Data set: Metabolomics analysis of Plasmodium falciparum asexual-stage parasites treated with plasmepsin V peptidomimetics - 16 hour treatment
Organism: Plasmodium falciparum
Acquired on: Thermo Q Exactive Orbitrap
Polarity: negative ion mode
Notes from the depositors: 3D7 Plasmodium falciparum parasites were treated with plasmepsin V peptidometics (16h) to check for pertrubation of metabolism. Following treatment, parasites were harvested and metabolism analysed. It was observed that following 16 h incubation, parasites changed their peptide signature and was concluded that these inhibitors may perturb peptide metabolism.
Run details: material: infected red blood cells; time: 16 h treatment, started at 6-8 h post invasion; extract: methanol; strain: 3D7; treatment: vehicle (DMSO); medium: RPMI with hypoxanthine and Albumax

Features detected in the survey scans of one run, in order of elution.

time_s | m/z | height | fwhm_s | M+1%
366 | 769.773 | 1.1e5 | 9 | -
366 | 754.418 | 7.9e4 | 5 | -
367 | 683.441 | 2.2e5 | 29 | -
367 | 732.093 | 1.7e5 | 7 | -
367 | 838.060 | 1.3e5 | 13 | -
367 | 129.017 | 1.2e5 | 12 | -
367 | 508.836 | 1.0e5 | 21 | -
367 | 1089.636 | 8.5e4 | 9 | -
367 | 170.997 | 7.3e4 | 9 | -
368 | 485.854 | 1.1e5 | 9 | -
369 | 771.745 | 3.6e5 | 142 | -
369 | 198.984 | 1.5e5 | 28 | -
369 | 122.977 | 1.1e5 | 31 | -
369 | 1120.630 | 7.2e4 | 7 | -
370 | 526.832 | 2.4e5 | 84 | -
370 | 739.262 | 1.1e5 | 7 | -
370 | 904.556 | 7.8e4 | 5 | -
371 | 515.850 | 1.2e5 | 26 | -
371 | 817.402 | 7.4e4 | 5 | -
371 | 966.014 | 7.0e4 | 17 | -
371 | 1116.636 | 6.1e4 | 24 | -
371 | 791.595 | 5.8e4 | 12 | -
372 | 507.835 | 2.1e5 | 112 | -
372 | 760.754 | 1.5e5 | 38 | -
372 | 833.743 | 9.8e4 | 13 | -
373 | 568.833 | 2.4e5 | 152 | -
373 | 970.689 | 1.4e5 | 71 | -
373 | 716.790 | 1.2e5 | 14 | -
373 | 826.731 | 1.0e5 | 24 | -
373 | 294.938 | 9.8e4 | 28 | -
373 | 944.024 | 7.2e4 | 8 | -
374 | 495.841 | 1.4e5 | 15 | -
374 | 736.798 | 1.2e5 | 18 | -
374 | 666.282 | 1.1e5 | 20 | -
374 | 91.639 | 9.1e4 | 35 | -
374 | 887.689 | 7.1e4 | 10 | -
375 | 780.757 | 1.5e5 | 12 | -
375 | 547.826 | 6.8e4 | 6 | -
375 | 845.728 | 6.2e4 | 16 | -
375 | 1015.676 | 5.9e4 | 9 | -
376 | 94.981 | 2.3e5 | 112 | -
376 | 754.084 | 2.1e5 | 33 | -
376 | 792.245 | 9.4e4 | 13 | -
376 | 825.229 | 8.3e4 | 7 | -
376 | 738.113 | 8.2e4 | 31 | -
377 | 1001.335 | 9.1e4 | 15 | -
377 | 652.789 | 8.7e4 | 6 | -
378 | 674.798 | 1.5e5 | 19 | -
378 | 772.247 | 9.7e4 | 11 | -
378 | 730.786 | 9.4e4 | 7 | -
378 | 812.543 | 8.5e4 | 9 | -
378 | 560.816 | 6.5e4 | 7 | -
379 | 122.954 | 8.1e4 | 7 | -
379 | 580.816 | 7.9e4 | 12 | -
379 | 100.974 | 7.0e4 | 12 | -
379 | 274.926 | 6.2e4 | 7 | -
380 | 754.420 | 6.5e4 | 26 | -
381 | 825.730 | 2.4e5 | 148 | -
381 | 846.586 | 1.1e5 | 4 | -
381 | 228.901 | 7.7e4 | 27 | -
382 | 724.772 | 8.4e4 | 4 | -
382 | 702.793 | 6.7e4 | 7 | -
383 | 686.281 | 1.3e5 | 7 | 71
383 | 1049.987 | 7.6e4 | 7 | -
384 | 188.968 | 1.2e5 | 18 | -
385 | 878.210 | 7.1e4 | 15 | -
386 | 1036.656 | 3.5e5 | 161 | -
386 | 91.639 | 8.4e4 | 12 | -
387 | 866.719 | 9.7e4 | 19 | -
387 | 1056.654 | 8.8e4 | 10 | -
387 | 1142.620 | 8.5e4 | 6 | -
388 | 504.859 | 9.8e4 | 7 | -
388 | 284.267 | 8.8e4 | 7 | -
388 | 630.835 | 7.8e4 | 5 | -
388 | 877.708 | 2.5e5 | 82 | -
388 | 719.264 | 1.3e5 | 12 | -
388 | 652.816 | 9.8e4 | 14 | -
388 | 958.661 | 6.3e4 | 10 | -
388 | 932.692 | 6.1e4 | 7 | -
389 | 661.452 | 1.1e5 | 5 | -
390 | 325.904 | 1.0e5 | 7 | -
390 | 119.050 | 5.9e4 | 15 | -
392 | 860.050 | 1.1e5 | 30 | -
392 | 972.684 | 7.9e4 | 40 | -
393 | 983.674 | 2.1e5 | 38 | -
394 | 85.027 | 1.2e5 | 38 | -
394 | 758.778 | 1.1e5 | 31 | -
394 | 560.317 | 1.0e5 | 13 | -
394 | 1120.634 | 7.2e4 | 10 | -
395 | 719.765 | 1.1e5 | 13 | -
395 | 188.968 | 1.1e5 | 8 | -
395 | 100.978 | 1.1e5 | 8 | -
395 | 169.098 | 9.3e4 | 17 | -
395 | 599.833 | 8.2e4 | 11 | -
395 | 122.983 | 7.8e4 | 8 | -
395 | 100.997 | 6.4e4 | 5 | -
396 | 694.808 | 1.0e5 | 9 | -
396 | 666.781 | 7.2e4 | 14 | -
396 | 979.344 | 6.3e4 | 18 | -
397 | 154.994 | 1.3e5 | 25 | -
398 | 747.789 | 8.8e4 | 7 | -
398 | 966.013 | 8.2e4 | 14 | -
398 | 944.024 | 7.0e4 | 19 | -
398 | 951.193 | 5.8e4 | 9 | -
399 | 800.773 | 9.2e4 | 14 | -
399 | 652.815 | 8.4e4 | 12 | -
399 | 739.763 | 6.9e4 | 19 | -
400 | 613.300 | 9.9e4 | 15 | -
400 | 845.231 | 6.3e4 | 18 | -
400 | 633.798 | 6.2e4 | 10 | -
401 | 557.843 | 9.7e4 | 10 | -
401 | 738.112 | 6.9e4 | 8 | -
401 | 714.508 | 6.6e4 | 12 | -
402 | 749.764 | 1.6e5 | 6 | -
402 | 193.123 | 6.2e4 | 5 | -
402 | 730.789 | 5.9e4 | 9 | -
403 | 950.692 | 1.6e5 | 20 | -
403 | 108.996 | 7.2e4 | 14 | -
404 | 654.789 | 2.6e5 | 107 | -
404 | 621.816 | 2.1e5 | 11 | -
404 | 473.859 | 1.7e5 | 27 | -
404 | 643.797 | 1.5e5 | 10 | -
404 | 694.809 | 1.1e5 | 21 | -
404 | 705.799 | 1.1e5 | 19 | -
404 | 849.609 | 6.2e4 | 15 | -
405 | 764.569 | 1.2e5 | 67 | -
405 | 91.639 | 8.7e4 | 26 | -
405 | 1085.307 | 6.4e4 | 8 | -
405 | 683.819 | 6.3e4 | 8 | -
405 | 274.926 | 6.1e4 | 13 | -
406 | 580.314 | 1.1e5 | 11 | -
406 | 895.370 | 8.6e4 | 24 | -
406 | 928.718 | 6.6e4 | 29 | -
408 | 103.412 | 5.9e4 | 13 | -
409 | 188.968 | 1.3e5 | 6 | -
409 | 188.906 | 1.1e5 | 11 | -
409 | 228.970 | 1.1e5 | 8 | -
409 | 122.958 | 8.6e4 | 17 | -
409 | 754.420 | 6.7e4 | 6 | -
409 | 719.098 | 6.5e4 | 10 | -
409 | 984.173 | 6.0e4 | 9 | -
410 | 188.911 | 1.3e5 | 9 | -
410 | 420.879 | 1.1e5 | 5 | -
410 | 122.951 | 1.0e5 | 8 | -
410 | 100.974 | 7.4e4 | 8 | -
410 | 100.979 | 7.2e4 | 5 | -
411 | 791.743 | 3.5e5 | 121 | -
411 | 886.728 | 1.5e5 | 10 | -
411 | 855.728 | 1.0e5 | 32 | -
411 | 772.248 | 9.3e4 | 17 | 68
411 | 241.921 | 5.8e4 | 3 | -
411 | 932.694 | 5.8e4 | 20 | -
412 | 754.085 | 1.6e5 | 14 | -
412 | 939.704 | 8.6e4 | 22 | -
412 | 580.815 | 6.2e4 | 9 | -
413 | 1014.674 | 3.5e5 | 169 | -
413 | 686.781 | 7.5e4 | 4 | -
413 | 702.795 | 6.9e4 | 7 | -
413 | 652.790 | 6.7e4 | 10 | -
414 | 610.825 | 1.3e5 | 33 | -
414 | 663.806 | 1.1e5 | 28 | -
415 | 114.936 | 3.0e5 | 60 | -
415 | 1098.656 | 1.5e5 | 47 | -
415 | 707.772 | 1.4e5 | 43 | -
415 | 241.072 | 8.4e4 | 13 | -
415 | 206.047 | 8.1e4 | 6 | -
415 | 887.689 | 6.3e4 | 18 | -
415 | 602.307 | 5.9e4 | 11 | -
416 | 601.806 | 1.9e5 | 80 | -
416 | 719.263 | 1.4e5 | 5 | -
416 | 666.281 | 1.1e5 | 28 | -
416 | 736.799 | 9.9e4 | 6 | -
416 | 813.736 | 9.3e4 | 29 | -
416 | 878.210 | 6.3e4 | 12 | -
417 | 228.908 | 1.2e5 | 36 | -
417 | 652.815 | 9.0e4 | 5 | -
417 | 641.825 | 8.6e4 | 14 | -
417 | 792.247 | 6.4e4 | 16 | -
417 | 390.379 | 6.2e4 | 9 | -
418 | 170.997 | 5.9e4 | 5 | -
419 | 515.850 | 1.3e5 | 35 | -
419 | 1003.670 | 9.6e4 | 11 | -
419 | 228.969 | 7.8e4 | 14 | -
419 | 228.888 | 6.5e4 | 5 | -
420 | 738.113 | 9.1e4 | 8 | -
420 | 727.780 | 8.6e4 | 10 | -
420 | 188.968 | 7.9e4 | 8 | -
420 | 188.916 | 6.4e4 | 22 | -
421 | 122.977 | 8.8e4 | 12 | -
421 | 633.296 | 7.5e4 | 19 | -
421 | 100.993 | 6.1e4 | 11 | -
421 | 740.524 | 5.9e4 | 28 | -
422 | 91.639 | 8.2e4 | 28 | -
422 | 1037.657 | 6.0e4 | 6 | -
423 | 508.836 | 9.4e4 | 21 | -
423 | 1085.311 | 7.9e4 | 9 | -
424 | 822.757 | 9.1e4 | 4 | -
425 | 739.262 | 1.1e5 | 23 | -
425 | 826.731 | 8.9e4 | 45 | -
425 | 791.594 | 6.6e4 | 17 | -
